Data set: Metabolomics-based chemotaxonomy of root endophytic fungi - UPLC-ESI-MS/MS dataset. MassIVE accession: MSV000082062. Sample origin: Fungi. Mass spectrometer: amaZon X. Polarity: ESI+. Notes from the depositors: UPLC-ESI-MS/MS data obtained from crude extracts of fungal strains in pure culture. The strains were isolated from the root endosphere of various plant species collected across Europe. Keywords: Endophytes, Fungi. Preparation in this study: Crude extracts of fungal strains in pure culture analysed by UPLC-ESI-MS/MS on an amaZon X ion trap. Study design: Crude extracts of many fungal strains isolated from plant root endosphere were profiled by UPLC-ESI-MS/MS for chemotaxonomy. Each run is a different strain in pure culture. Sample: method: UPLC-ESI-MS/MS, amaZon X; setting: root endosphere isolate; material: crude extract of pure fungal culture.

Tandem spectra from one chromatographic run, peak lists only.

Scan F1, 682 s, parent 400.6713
Product m/z | intensity
---: | ---:
144.1471 | 1000
199.0074 | 63
227.1072 | 107
231.1461 | 104
243.0636 | 152
257.0844 | 84
275.0570 | 78
282.1765 | 131
283.3433 | 179
286.8994 | 73
296.2408 | 130
297.0487 | 82
300.2662 | 287
301.2742 | 150
311.2411 | 154
341.2398 | 141
363.2311 | 100
376.8660 | 74
381.2113 | 376
382.3154 | 538
383.2618 | 131
394.3343 | 86

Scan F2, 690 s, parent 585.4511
Product m/z | intensity
---: | ---:
261.0279 | 90
273.0469 | 204
289.0541 | 108
290.0052 | 93
291.0443 | 145
332.0546 | 59
335.2410 | 200
345.1411 | 368
346.0895 | 98
415.1305 | 176
416.1612 | 418
417.1504 | 81
445.1698 | 506
459.1821 | 145
471.2237 | 117
485.1937 | 88
497.2188 | 1000
498.1991 | 299
541.2279 | 246
542.2817 | 133
567.3243 | 740
568.3007 | 622

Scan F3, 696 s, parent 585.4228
Product m/z | intensity
---: | ---:
245.0481 | 53
246.0255 | 38
247.1255 | 36
273.0779 | 35
289.0710 | 41
291.0396 | 52
317.2152 | 26
319.1752 | 31
335.2686 | 27
345.1287 | 29
416.2622 | 39
445.1690 | 41
485.2474 | 29
497.2078 | 188
498.2558 | 100
541.2367 | 1000
542.2245 | 285
567.2623 | 96
568.2932 | 101

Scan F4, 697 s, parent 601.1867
Product m/z | intensity
---: | ---:
245.0673 | 1000
246.0834 | 99
247.1051 | 450
248.1181 | 52
261.0260 | 87
289.0427 | 85
305.0273 | 154
307.0240 | 90
317.1781 | 451
318.1784 | 465
335.2224 | 198
345.1232 | 468
388.1318 | 202
389.1244 | 56
396.2647 | 103
396.7741 | 94
513.1763 | 111
557.1823 | 526
558.1690 | 52
583.2552 | 58
584.2278 | 100
599.2051 | 91

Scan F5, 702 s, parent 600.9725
Product m/z | intensity
---: | ---:
207.1227 | 27
219.0603 | 31
245.0402 | 208
247.1144 | 1000
248.0997 | 94
289.0260 | 24
304.7018 | 25
305.0571 | 129
305.9743 | 31
307.0469 | 38
317.1740 | 633
318.1653 | 314
319.1947 | 39
335.1882 | 50
345.0846 | 44
388.0938 | 29
396.8642 | 41
469.1769 | 53
557.1847 | 67
583.2446 | 48
584.3242 | 26
599.1565 | 29

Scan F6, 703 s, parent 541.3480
Product m/z | intensity
---: | ---:
203.0089 | 145
245.0271 | 1000
246.0267 | 461
247.0472 | 222
317.2121 | 108
318.1663 | 249
319.1622 | 256
320.0770 | 46
345.1721 | 62
346.0255 | 39
389.1596 | 173
390.1067 | 68
404.1762 | 47
483.3165 | 48
497.2878 | 355
498.2381 | 72
505.1826 | 53
521.2974 | 48
523.1498 | 145
523.3326 | 41
524.3817 | 135
525.2106 | 78

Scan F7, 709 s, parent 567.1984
Product m/z | intensity
---: | ---:
233.0831 | 86
236.0552 | 88
237.1637 | 101
244.9440 | 84
247.0225 | 96
273.0941 | 358
291.1060 | 107
295.0541 | 79
315.1585 | 125
317.1793 | 940
318.1307 | 194
333.1975 | 114
335.2135 | 364
336.1066 | 113
343.1892 | 1000
344.1535 | 210
523.1549 | 84
547.2880 | 158
548.1377 | 75
549.3009 | 310
550.2759 | 261
551.2153 | 95

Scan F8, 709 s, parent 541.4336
Product m/z | intensity
---: | ---:
203.0001 | 110
245.0424 | 1000
246.0056 | 452
247.0582 | 142
291.0980 | 91
317.2376 | 81
318.2564 | 119
319.1286 | 193
345.0943 | 50
371.0412 | 45
383.0779 | 34
389.1292 | 561
390.1700 | 136
391.1356 | 58
470.2409 | 43
497.2791 | 630
498.2793 | 89
521.4070 | 35
522.3085 | 108
523.2538 | 169
524.4083 | 488
525.3843 | 124

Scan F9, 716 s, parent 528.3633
Product m/z | intensity
---: | ---:
233.0695 | 52
235.1415 | 38
295.2400 | 58
309.1121 | 41
312.0818 | 42
314.9007 | 39
327.1554 | 152
335.2280 | 41
420.1824 | 126
422.1842 | 82
465.2598 | 55
482.2361 | 53
484.2628 | 52
492.2361 | 35
493.2332 | 35
499.2504 | 62
500.2772 | 57
508.1782 | 52
509.3560 | 1000
510.2750 | 643
511.2620 | 378
512.2266 | 137

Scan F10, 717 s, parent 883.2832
Product m/z | intensity
---: | ---:
244.9955 | 408
261.0046 | 298
263.0796 | 210
274.0955 | 94
287.0959 | 65
289.0400 | 1000
305.0080 | 102
334.2691 | 129
345.2132 | 86
351.2048 | 53
466.3616 | 72
467.0473 | 87
511.1953 | 54
513.2229 | 89
525.1255 | 90
557.1526 | 88
570.8631 | 81
571.1045 | 93
599.2368 | 74
601.2725 | 76
863.3259 | 74
864.5468 | 83

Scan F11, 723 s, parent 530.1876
Product m/z | intensity
---: | ---:
255.1435 | 86
281.2084 | 86
295.2437 | 147
305.1966 | 182
306.2905 | 41
314.1013 | 99
323.2170 | 328
324.2240 | 84
407.2487 | 41
422.2279 | 72
443.1890 | 40
448.2142 | 67
460.2382 | 65
462.2217 | 1000
463.2133 | 260
469.2704 | 41
494.3091 | 49
495.2410 | 114
496.2637 | 45
512.2344 | 657
513.2170 | 479
514.2343 | 112

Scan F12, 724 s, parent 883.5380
Product m/z | intensity
---: | ---:
245.0467 | 553
261.0562 | 283
263.0630 | 145
287.1158 | 98
289.0464 | 1000
291.1328 | 111
305.0917 | 143
335.1801 | 130
345.1568 | 204
387.2354 | 111
525.2154 | 162
555.2397 | 114
569.2397 | 115
572.1885 | 118
587.1501 | 118
599.0498 | 115
601.1337 | 144
617.2573 | 121
862.4688 | 130
863.4728 | 173
864.3746 | 199
877.3967 | 107
